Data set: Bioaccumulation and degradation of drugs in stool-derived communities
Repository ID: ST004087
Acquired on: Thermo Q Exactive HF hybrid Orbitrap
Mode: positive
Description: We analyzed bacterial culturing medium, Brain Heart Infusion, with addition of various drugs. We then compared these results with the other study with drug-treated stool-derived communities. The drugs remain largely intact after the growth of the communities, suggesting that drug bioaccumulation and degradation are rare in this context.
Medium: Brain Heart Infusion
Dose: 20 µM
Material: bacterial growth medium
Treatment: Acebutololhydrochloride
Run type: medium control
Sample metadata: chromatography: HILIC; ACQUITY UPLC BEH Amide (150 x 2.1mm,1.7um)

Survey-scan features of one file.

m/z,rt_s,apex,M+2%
72.081,20,3.3e6,-
336.803,20,3.1e6,-
464.723,20,3.0e6,18
115.123,20,2.4e6,-
140.962,20,2.3e6,-
142.959,20,2.0e6,-
233.915,20,1.8e6,-
144.138,20,1.7e6,-
88.076,20,1.6e6,-
366.798,20,1.6e6,-
286.892,20,1.2e6,-
145.979,20,1.2e6,-
112.095,20,1.1e6,-
137.107,20,1.1e6,-
110.522,20,1.1e6,-
96.081,20,1.0e6,-
100.932,20,9.9e5,-
180.150,20,9.0e5,-
130.098,20,6.8e5,-
314.850,20,6.6e5,-
462.727,20,6.5e5,-
118.123,20,6.5e5,-
212.074,20,6.1e5,-
114.964,20,6.0e5,-
114.956,20,5.6e5,-
146.973,20,5.5e5,-
147.977,20,5.0e5,-
368.794,20,4.6e5,-
112.956,20,4.3e5,-
96.972,20,3.9e5,-
146.947,20,3.9e5,-
300.897,20,3.6e5,-
112.967,20,3.5e5,-
99.011,20,3.3e5,-
285.894,21,4.1e6,-
118.065,21,3.1e6,-
505.749,21,2.2e6,28
364.798,21,1.9e6,-
125.071,21,1.8e6,-
303.904,21,1.6e6,-
111.969,21,1.6e6,-
72.938,21,1.5e6,-
313.144,21,1.4e6,-
128.951,21,1.3e6,-
327.918,21,1.0e6,-
291.884,21,1.0e6,-
95.974,21,9.1e5,-
130.967,21,7.8e5,-
116.972,21,7.6e5,-
107.518,21,6.5e5,-
341.924,21,5.9e5,-
309.895,21,5.7e5,-
125.972,21,5.6e5,-
185.983,21,5.5e5,-
334.807,21,5.5e5,-
98.962,21,4.8e5,-
96.962,21,4.8e5,-
70.066,21,4.5e5,-
304.903,21,4.4e5,-
163.965,21,4.3e5,-
163.991,21,4.3e5,-
119.090,21,4.2e5,-
177.980,21,4.0e5,-
142.956,21,3.8e5,-
623.685,21,3.8e5,-
210.058,21,3.8e5,-
326.920,21,2.7e6,-
405.824,21,1.5e6,-
107.071,21,1.2e6,-
142.991,21,9.9e5,-
332.911,21,9.9e5,-
188.979,21,9.8e5,-
161.970,21,8.2e5,-
377.829,21,6.4e5,-
89.060,21,5.9e5,-
548.504,21,4.5e5,-
503.754,21,4.2e5,-
437.797,21,3.6e5,-
384.809,21,3.3e5,-
166.098,21,1.7e6,-
692.345,21,1.7e6,54
180.159,21,1.4e6,-
708.512,21,1.1e6,-
433.819,21,9.7e5,-
313.929,21,4.9e5,-
400.846,21,4.8e5,-
108.518,21,4.3e5,-
536.166,22,1.1e6,-
680.481,22,1.1e6,-
663.454,22,7.1e5,-
355.876,22,6.8e5,-
228.007,22,5.1e5,-
419.315,22,3.4e5,-
124.087,22,3.4e6,-
488.194,22,1.7e6,-
169.977,22,1.2e6,-
490.192,22,9.2e5,-
279.159,22,5.4e5,-
207.124,22,5.1e5,-
475.310,22,5.0e5,-
